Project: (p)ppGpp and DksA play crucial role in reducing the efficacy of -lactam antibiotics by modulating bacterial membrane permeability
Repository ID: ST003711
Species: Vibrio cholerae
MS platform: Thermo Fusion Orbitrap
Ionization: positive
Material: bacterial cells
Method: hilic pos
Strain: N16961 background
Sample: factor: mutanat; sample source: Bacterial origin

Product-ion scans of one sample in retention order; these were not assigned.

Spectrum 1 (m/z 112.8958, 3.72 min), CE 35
mz,intensity
112.8960,100
50.2748,39
52.3611,37
104.3493,36
54.8199,35
93.3858,34
60.4520,34
75.4525,34
110.1032,33

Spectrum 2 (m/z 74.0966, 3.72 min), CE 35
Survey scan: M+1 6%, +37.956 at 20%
mz,intensity
74.0969,100

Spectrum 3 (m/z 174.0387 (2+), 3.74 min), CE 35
mz,intensity
100.0762,100
174.0394,40
157.1346,11
58.0654,9
127.7900,7
107.4842,7
156.1493,6
243.9465,6
116.3385,6
70.6598,6

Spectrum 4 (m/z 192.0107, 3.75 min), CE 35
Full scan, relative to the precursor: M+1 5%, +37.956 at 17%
mz,intensity
91.0545,100
109.6412,62
76.1936,60
57.1209,54
67.3350,50
165.0314,49
59.0947,47
97.0298,46

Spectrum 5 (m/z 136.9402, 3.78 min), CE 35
mz,intensity
119.0359,100
110.0354,93
80.9628,71
94.0403,69

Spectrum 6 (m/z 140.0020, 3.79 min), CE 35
mz,intensity
121.0400,100
93.0449,68
69.0338,50
123.1614,43
113.8617,43

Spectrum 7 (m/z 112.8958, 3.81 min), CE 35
mz,intensity
112.8961,100
78.0262,52
104.8977,40

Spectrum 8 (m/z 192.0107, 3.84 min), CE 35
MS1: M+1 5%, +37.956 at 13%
mz,intensity
91.0544,100
98.9950,82
57.0867,80
77.9273,73
79.1046,68

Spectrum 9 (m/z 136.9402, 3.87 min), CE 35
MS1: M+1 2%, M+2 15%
mz,intensity
119.0356,100
77.8841,56
50.9613,56

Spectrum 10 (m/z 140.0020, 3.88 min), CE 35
mz,intensity
93.0452,100
69.0339,67
121.0400,64
66.9738,52

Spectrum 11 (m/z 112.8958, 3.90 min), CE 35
mz,intensity
112.8961,100
60.9471,43
84.2594,42
66.2453,41
62.5447,38

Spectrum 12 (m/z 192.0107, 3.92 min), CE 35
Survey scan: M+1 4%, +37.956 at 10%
mz,intensity
173.5482,100
69.4292,75
70.0825,72
81.9787,71
62.0964,65
56.9780,62
53.2041,62

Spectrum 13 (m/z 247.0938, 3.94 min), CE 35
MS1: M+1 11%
mz,intensity
136.0624,100
112.8961,25
114.8934,19
247.0946,12
150.0009,10
149.9847,7
72.0597,6
194.0783,6
70.9022,6
203.0435,6

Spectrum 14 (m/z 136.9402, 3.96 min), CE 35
mz,intensity
119.0356,100
81.0703,57
110.0353,46
63.0940,41
65.8834,33

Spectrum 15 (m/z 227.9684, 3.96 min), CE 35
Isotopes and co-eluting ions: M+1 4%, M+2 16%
mz,intensity
154.9837,100
197.7816,97
105.9914,89
120.0999,89
137.1790,87
122.0170,84

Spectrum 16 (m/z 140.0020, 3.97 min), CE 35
mz,intensity
121.0400,100
93.0452,83
122.0436,53
68.0124,45
96.9963,44
98.1161,41

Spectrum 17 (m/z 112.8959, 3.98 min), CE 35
mz,intensity
112.8962,100
53.4279,41
57.6112,40
60.8495,38
65.6924,36
56.8409,34

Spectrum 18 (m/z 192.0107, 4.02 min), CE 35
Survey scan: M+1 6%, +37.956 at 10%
mz,intensity
91.0546,100
105.0769,81
91.0942,79
72.0200,74

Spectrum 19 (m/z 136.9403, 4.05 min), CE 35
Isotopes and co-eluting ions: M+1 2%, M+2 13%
mz,intensity
119.0356,100
90.9911,49
94.0406,45
111.0852,40
81.8944,37

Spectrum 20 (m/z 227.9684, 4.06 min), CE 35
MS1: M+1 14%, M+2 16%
mz,intensity
204.9309,100
56.0703,85
195.1402,84
211.8707,80

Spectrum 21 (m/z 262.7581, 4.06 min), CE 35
mz,intensity
112.8962,100
114.8936,52
59.0494,23
149.9955,12
104.8849,9
149.9807,8
92.9174,8
73.0214,7
150.0023,7

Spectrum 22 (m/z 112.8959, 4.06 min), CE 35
mz,intensity
112.8961,100
66.9116,43

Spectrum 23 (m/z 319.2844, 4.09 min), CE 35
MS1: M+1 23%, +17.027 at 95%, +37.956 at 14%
mz,intensity
112.8963,100
97.9562,14
129.8833,14
98.9228,14

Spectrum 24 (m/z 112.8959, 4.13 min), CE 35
mz,intensity
112.8960,100
108.9510,35

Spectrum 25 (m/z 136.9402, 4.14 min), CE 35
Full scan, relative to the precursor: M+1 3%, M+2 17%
mz,intensity
119.0356,100
81.0701,55
106.9139,43

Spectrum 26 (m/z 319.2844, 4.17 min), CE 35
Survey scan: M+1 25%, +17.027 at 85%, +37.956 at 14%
mz,intensity
112.8963,100
114.9754,16
92.9424,15
137.9315,15
59.0494,15
156.8383,15
75.0153,14

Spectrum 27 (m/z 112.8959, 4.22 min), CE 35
mz,intensity
112.8961,100
93.1301,42
61.0069,39
62.0457,32

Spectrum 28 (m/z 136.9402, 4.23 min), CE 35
mz,intensity
119.0360,100
94.0402,91
81.0702,90
109.0824,60
119.9127,56
65.0421,52

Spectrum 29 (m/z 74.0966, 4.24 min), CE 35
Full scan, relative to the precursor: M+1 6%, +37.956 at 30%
mz,intensity
74.0969,100
67.3997,9
53.6376,8

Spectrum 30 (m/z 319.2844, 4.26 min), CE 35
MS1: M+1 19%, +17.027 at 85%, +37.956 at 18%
mz,intensity
112.8962,100
59.0495,24
259.4531,14
66.9174,14
64.5641,14
58.7065,13
87.8075,13
66.4710,13

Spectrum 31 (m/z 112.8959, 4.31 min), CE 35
mz,intensity
112.8960,100
107.0174,43
55.9629,43
111.0349,41

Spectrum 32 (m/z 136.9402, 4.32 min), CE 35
mz,intensity
119.0357,100
65.0948,43
81.0702,42
55.9313,36
66.8860,32

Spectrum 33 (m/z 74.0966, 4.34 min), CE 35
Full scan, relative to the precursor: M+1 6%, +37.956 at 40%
mz,intensity
74.0969,100
71.3199,8
63.7460,7

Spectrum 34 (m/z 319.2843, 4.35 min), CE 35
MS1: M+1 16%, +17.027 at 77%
mz,intensity
112.8963,100
149.9737,20
149.9805,19
59.0495,19
186.8285,17
150.0092,17
150.0024,17
106.9261,15
176.9575,13

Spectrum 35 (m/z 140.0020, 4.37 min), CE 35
mz,intensity
121.0402,100
93.0452,69
115.0839,64
127.0911,62

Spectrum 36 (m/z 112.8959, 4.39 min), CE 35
mz,intensity
112.8960,100
63.9528,27
75.0455,25

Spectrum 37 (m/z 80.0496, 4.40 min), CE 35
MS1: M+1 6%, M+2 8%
mz,intensity
80.0499,100
53.0390,9

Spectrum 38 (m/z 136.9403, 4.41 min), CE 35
mz,intensity
119.0356,100
81.0700,56
86.8818,46
109.9228,43
78.0049,38

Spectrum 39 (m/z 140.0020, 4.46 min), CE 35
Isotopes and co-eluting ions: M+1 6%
mz,intensity
121.0401,100
66.7211,85
78.8189,85
66.2103,84
62.7213,80
80.7447,79
100.6153,71

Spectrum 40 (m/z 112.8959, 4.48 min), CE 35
mz,intensity
112.8961,100
98.9543,45
98.0068,45
66.9680,41

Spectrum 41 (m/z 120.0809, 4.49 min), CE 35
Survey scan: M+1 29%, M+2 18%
mz,intensity
120.0814,100
103.0548,90
95.0495,23
77.0390,18
91.0547,16
113.9885,9
80.0499,8

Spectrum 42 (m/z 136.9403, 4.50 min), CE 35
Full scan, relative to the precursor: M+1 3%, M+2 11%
mz,intensity
119.0358,100
94.0402,44
54.0121,31

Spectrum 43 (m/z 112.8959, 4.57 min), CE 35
mz,intensity
112.8961,100
95.0242,41
89.9786,39

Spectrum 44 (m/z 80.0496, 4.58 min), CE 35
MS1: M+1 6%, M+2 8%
mz,intensity
80.0499,100
53.0390,9

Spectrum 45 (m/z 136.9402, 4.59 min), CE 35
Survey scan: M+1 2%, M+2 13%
mz,intensity
119.0359,100
117.8648,44
58.0021,42
120.9747,41

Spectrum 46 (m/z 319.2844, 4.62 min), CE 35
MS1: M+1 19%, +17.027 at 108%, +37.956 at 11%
mz,intensity
112.8962,100
59.0494,37
202.1548,20
98.8919,18
73.9733,18
57.0617,18
70.9470,18
64.9005,17
96.0204,16
80.9973,14

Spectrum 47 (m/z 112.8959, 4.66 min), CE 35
mz,intensity
112.8961,100
104.0614,38
108.9895,37
65.0098,36
86.8797,34

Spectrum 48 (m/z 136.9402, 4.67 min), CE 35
mz,intensity
119.0356,100
81.0702,39
105.8557,35
123.8291,35
116.9973,31

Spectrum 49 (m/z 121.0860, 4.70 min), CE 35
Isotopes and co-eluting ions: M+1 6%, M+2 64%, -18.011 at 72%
mz,intensity
77.2144,100
60.6299,99
121.0844,88
53.2017,83
119.0756,80
54.7911,70

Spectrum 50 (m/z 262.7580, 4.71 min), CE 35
mz,intensity
112.8963,100
114.8936,43
59.0495,19
153.8591,8
57.0616,7
251.2608,7
65.9163,6
150.9949,6
65.0473,6
94.8551,5

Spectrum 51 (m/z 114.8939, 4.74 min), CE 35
mz,intensity
69.0703,100
79.0547,78
55.0545,43
96.0810,38

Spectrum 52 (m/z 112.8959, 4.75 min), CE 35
mz,intensity
112.8961,100
109.5964,26
96.5428,26
72.3707,26
68.5654,25
67.7408,24

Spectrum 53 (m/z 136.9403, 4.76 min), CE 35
mz,intensity
119.0356,100
81.0703,73
82.0875,51
84.0881,43

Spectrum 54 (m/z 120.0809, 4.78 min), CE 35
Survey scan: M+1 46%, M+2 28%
mz,intensity
120.0814,100
103.0547,66
77.0388,22
95.0495,16

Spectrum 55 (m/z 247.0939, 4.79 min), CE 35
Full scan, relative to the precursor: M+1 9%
mz,intensity
136.0623,100
112.8962,28
247.0946,16
114.8935,12
116.9228,4

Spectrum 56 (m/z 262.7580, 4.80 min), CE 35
mz,intensity
112.8963,100
114.8938,62
59.0494,26
96.0743,9
205.9257,9
125.8540,7

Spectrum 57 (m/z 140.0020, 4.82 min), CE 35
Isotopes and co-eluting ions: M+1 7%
mz,intensity
69.0337,100
74.3735,98
100.3848,90
62.3479,75
93.4042,75
121.9976,74
66.3058,71
112.5273,70

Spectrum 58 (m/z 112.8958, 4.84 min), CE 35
mz,intensity
112.8961,100
91.1798,35
110.3362,34
62.5170,34
80.3084,31
58.5312,30

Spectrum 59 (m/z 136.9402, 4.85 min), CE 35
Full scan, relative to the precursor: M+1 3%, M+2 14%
mz,intensity
119.0357,100
71.1037,42
68.9206,38

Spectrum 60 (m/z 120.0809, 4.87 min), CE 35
mz,intensity
103.0547,100
120.0810,79
93.3765,62
114.5723,59
52.6716,56
51.8335,55
57.6329,53
65.3962,52

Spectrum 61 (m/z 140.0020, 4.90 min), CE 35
mz,intensity
69.0338,100
56.9849,88
77.7487,86
53.3543,84
61.2878,80
52.2693,71

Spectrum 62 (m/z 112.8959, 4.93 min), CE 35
mz,intensity
112.8961,100
95.0243,57
62.0713,54
103.8793,50

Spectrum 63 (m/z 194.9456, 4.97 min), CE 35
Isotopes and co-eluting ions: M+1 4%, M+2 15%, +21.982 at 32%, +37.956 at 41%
mz,intensity
173.5457,100
135.0446,73
71.9522,52
68.7733,38
80.7388,36
169.4096,36
77.8204,33
53.4028,33
68.1882,31
75.4163,31

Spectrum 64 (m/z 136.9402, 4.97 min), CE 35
mz,intensity
119.0355,100
81.0703,38

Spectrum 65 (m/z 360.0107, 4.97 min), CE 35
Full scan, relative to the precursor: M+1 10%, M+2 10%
mz,intensity
360.0121,100
163.0761,32
116.0530,23
123.0947,20
131.9014,20
282.0641,20
59.9928,18
60.9659,17
148.8523,17

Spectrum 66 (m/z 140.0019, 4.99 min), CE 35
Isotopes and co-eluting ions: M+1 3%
mz,intensity
70.8849,100
96.0092,95
60.0857,92
51.0250,87

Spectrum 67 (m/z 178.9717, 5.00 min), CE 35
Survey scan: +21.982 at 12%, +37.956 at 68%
mz,intensity
59.0495,100
154.7831,92
54.6803,90
59.3527,89
91.1954,86
131.1806,81
71.2769,81
130.5082,78
84.6899,77
77.2346,75

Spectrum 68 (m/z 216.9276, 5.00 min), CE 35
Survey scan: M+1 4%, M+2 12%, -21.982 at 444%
mz,intensity
173.5479,100
60.0159,44
101.4682,41
178.7256,41
107.2937,40
116.6748,39
64.3094,38
149.4074,38
64.7279,38
186.8875,37

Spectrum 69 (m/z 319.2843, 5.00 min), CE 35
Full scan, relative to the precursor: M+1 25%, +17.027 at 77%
mz,intensity
112.8960,100
59.0495,31
205.5550,29
92.4838,27
205.5159,25
77.5946,24
264.0473,23
235.4935,22
219.6527,22
76.6582,21

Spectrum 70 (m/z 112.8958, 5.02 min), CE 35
mz,intensity
112.8962,100
80.0068,51
55.0307,49

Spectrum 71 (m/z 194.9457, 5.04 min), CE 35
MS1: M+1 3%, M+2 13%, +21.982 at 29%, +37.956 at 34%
mz,intensity
71.9522,100
135.0442,84
74.0339,45
99.9507,42

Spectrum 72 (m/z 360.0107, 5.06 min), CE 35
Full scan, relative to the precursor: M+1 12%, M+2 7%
mz,intensity
116.0534,100
235.0830,60
135.8940,60
123.9323,57
163.0760,52
108.9491,51
303.3531,50
159.9682,48
88.0218,47

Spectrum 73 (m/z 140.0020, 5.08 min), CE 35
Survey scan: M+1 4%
mz,intensity
69.0337,100
112.0880,61
58.9555,58
89.0848,57

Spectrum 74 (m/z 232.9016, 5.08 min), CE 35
mz,intensity
57.0339,100
59.0496,33
173.5460,23
111.8079,6
99.9794,6
53.3100,6
86.7127,6
185.7232,6
51.1411,6
60.7516,6

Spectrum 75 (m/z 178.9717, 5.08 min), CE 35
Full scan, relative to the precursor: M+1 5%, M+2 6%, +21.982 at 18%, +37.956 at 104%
mz,intensity
146.0482,100
85.1095,96
94.0755,92
148.8631,90
138.9348,86
53.9007,79

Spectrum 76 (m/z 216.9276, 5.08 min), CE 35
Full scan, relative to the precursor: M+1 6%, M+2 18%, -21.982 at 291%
mz,intensity
197.2090,100
214.1633,94
68.0766,88
123.0274,83
64.9404,81
127.8598,75

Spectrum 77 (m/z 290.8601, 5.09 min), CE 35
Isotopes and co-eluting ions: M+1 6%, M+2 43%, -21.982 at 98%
mz,intensity
57.0338,100
216.9285,96
112.8961,87
115.0755,56
161.9898,48
74.0375,47
225.7979,46
148.9489,45

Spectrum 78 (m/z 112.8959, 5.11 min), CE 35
mz,intensity
112.8962,100
95.0242,48

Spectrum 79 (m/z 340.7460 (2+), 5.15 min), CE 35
mz,intensity
114.8934,100
340.7468,56
173.5346,50
58.0654,46
112.8964,34
202.1074,32
322.2496,31
95.4825,26
480.7236,26
140.1439,25

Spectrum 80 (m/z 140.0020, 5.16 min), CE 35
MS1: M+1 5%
mz,intensity
99.4764,100
64.4223,84
76.4984,83
58.2663,79
60.4652,78
89.5196,78
77.6214,78
97.4819,77
71.2330,75
95.3368,75

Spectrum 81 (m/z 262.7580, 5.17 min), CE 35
mz,intensity
112.8963,100
114.8937,64
59.0495,24
237.8192,9
55.9389,8
96.8576,8
109.9935,8

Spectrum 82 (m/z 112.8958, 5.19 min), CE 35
mz,intensity
112.8961,100
95.0242,45
74.0591,36

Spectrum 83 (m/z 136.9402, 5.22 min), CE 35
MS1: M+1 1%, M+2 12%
mz,intensity
119.0355,100
81.0703,70
52.9024,35

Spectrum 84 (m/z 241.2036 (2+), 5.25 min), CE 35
mz,intensity
58.0655,100
342.2654,47
241.2047,29
81.0704,23
123.1174,22
98.9759,12
84.0812,8
343.2682,7
140.1439,6
116.9865,6

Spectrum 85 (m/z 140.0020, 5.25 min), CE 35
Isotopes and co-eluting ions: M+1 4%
mz,intensity
50.2415,100
70.1314,99
101.6442,96
112.1591,91
69.0338,91
89.8237,87
62.2709,86
101.4411,83
53.9613,81

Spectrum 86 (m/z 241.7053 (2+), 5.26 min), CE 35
mz,intensity
58.0655,100
342.2652,44
81.0703,24
123.1174,20
98.9758,11
241.7065,10
343.2688,8
84.0813,8
140.1441,6
116.9862,3

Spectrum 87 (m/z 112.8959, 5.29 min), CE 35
mz,intensity
112.8961,100
55.0545,40
53.0515,35
60.9631,32

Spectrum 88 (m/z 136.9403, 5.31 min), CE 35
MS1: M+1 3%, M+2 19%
mz,intensity
119.0357,100
81.0703,61
59.0673,54
95.0859,49
110.8567,38

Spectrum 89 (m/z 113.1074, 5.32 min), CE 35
mz,intensity
113.1078,100
112.8961,26

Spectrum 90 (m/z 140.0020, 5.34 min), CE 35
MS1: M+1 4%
mz,intensity
67.5955,100
59.1841,95
102.6453,86
77.1298,86
54.4682,84
132.2321,82
91.7149,78
58.0411,77
63.8602,77
54.2597,73

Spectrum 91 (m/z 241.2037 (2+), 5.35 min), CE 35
mz,intensity
98.9758,100
58.0655,50
116.9865,35
342.2644,27
173.5357,25
177.0076,19
123.1172,16
81.0702,15
241.2049,13
140.0022,13

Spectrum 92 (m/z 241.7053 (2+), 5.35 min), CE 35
mz,intensity
98.9759,100
116.9864,34
58.0654,33
342.2646,19
173.5470,18
177.0075,16
140.0020,13
142.1595,12
276.0356,8
392.0342,8

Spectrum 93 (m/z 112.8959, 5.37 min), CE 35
mz,intensity
112.8961,100
110.8994,74
88.9748,72
83.0609,70
92.0667,70

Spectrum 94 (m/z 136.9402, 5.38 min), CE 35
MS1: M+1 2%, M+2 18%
mz,intensity
119.0356,100
81.0701,59
78.9840,42
120.1194,41
99.0317,37

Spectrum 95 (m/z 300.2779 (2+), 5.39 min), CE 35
mz,intensity
58.0655,100
300.2788,47
112.8961,44
460.4134,37
140.1440,32
173.5358,25
149.9819,20
126.5738,16
80.2028,15
115.3537,15

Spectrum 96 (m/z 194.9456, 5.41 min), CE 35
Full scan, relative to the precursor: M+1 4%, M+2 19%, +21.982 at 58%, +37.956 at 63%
mz,intensity
71.9522,100
135.0445,69
136.0481,55
107.0495,47
112.9789,32
142.9322,30
87.9854,29
100.8917,27

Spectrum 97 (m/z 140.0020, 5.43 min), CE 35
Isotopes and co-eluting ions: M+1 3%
mz,intensity
69.0339,100
99.6174,99
50.2678,99
66.4439,94
123.8174,93
50.2961,88
102.5957,87
96.7610,84
67.3870,78
52.3652,77

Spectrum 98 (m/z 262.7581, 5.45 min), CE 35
mz,intensity
112.8962,100
114.8936,31
59.0494,31
60.0527,9
61.0184,8
223.0351,7
76.8907,7
215.9026,7
190.9767,7
207.1526,6

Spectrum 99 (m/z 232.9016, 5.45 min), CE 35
mz,intensity
57.0339,100
59.0496,38
69.9368,8
129.0162,7

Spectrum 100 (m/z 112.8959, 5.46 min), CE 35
mz,intensity
112.8961,100
95.0613,49
103.8483,48
110.1008,46
94.9588,40

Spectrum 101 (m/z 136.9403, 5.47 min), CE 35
mz,intensity
119.0356,100
101.1039,38
65.0966,36
105.1133,33

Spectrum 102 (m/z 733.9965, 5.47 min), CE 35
mz,intensity
112.8962,100
209.7753,64
515.8436,52
319.2868,50
150.1563,49
68.9506,49
70.0094,46
281.3490,44

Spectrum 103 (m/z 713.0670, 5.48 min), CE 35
mz,intensity
707.0916,100
147.9700,87
108.8952,86
309.8885,85
140.0984,80
160.9509,74
66.9242,69

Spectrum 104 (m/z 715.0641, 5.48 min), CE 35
mz,intensity
112.8963,100
149.9920,72
149.9998,63
617.2111,46
149.9764,44
150.0074,43
51.9074,42
132.1098,42
69.8932,36

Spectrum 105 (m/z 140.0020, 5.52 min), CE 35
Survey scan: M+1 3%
mz,intensity
69.0338,100
61.7980,93
51.5607,88
122.2931,88
124.6201,86
51.3360,85
136.5508,83

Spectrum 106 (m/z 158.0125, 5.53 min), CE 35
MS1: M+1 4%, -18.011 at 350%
mz,intensity
58.0654,100
87.0010,40

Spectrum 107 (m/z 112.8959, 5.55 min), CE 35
mz,intensity
112.8962,100
89.3675,45
56.5226,43
59.6298,42
51.7517,41
73.9229,41
82.2482,41
97.5121,41
63.3514,39
53.2688,38

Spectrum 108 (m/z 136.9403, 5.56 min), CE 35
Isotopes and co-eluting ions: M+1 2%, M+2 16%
mz,intensity
119.0359,100
91.0545,97
81.0702,84
133.9160,45
67.0291,43

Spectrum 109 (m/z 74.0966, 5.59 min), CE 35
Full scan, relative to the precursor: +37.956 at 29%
mz,intensity
74.0969,100
56.0497,14

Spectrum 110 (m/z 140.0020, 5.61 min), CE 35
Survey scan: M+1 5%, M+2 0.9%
mz,intensity
62.9139,100
69.0338,98
111.0536,82
78.0079,80

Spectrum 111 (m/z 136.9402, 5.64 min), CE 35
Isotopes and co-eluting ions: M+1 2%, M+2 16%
mz,intensity
81.0704,100
119.0358,88
57.0160,64
78.0926,60
81.0302,58

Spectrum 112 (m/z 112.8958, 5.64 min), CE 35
mz,intensity
112.8962,100
60.9848,44
88.9126,43

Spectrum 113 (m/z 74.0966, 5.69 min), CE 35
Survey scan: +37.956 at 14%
mz,intensity
74.0969,100
52.3901,13

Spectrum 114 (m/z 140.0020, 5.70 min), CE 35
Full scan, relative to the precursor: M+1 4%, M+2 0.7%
mz,intensity
69.0338,100
102.9673,86
130.1601,84

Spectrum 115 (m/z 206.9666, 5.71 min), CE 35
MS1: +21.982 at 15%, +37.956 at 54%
mz,intensity
142.0357,100
119.0193,90
101.0087,48
116.0530,34
143.0364,31
120.0200,28
194.1674,26
165.1577,23
148.1574,22
142.0408,22

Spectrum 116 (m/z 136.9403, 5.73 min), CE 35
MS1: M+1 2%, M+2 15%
mz,intensity
81.0702,100

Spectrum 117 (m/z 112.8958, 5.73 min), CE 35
mz,intensity
112.8961,100
66.7972,30
52.6095,26
94.7460,25
84.6543,25
53.9841,24
73.6954,24
50.2442,21
59.6047,21

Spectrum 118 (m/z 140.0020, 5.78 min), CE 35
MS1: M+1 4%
mz,intensity
59.1711,100
66.5759,99
98.9755,96
65.9698,96
83.6335,92
79.8710,91
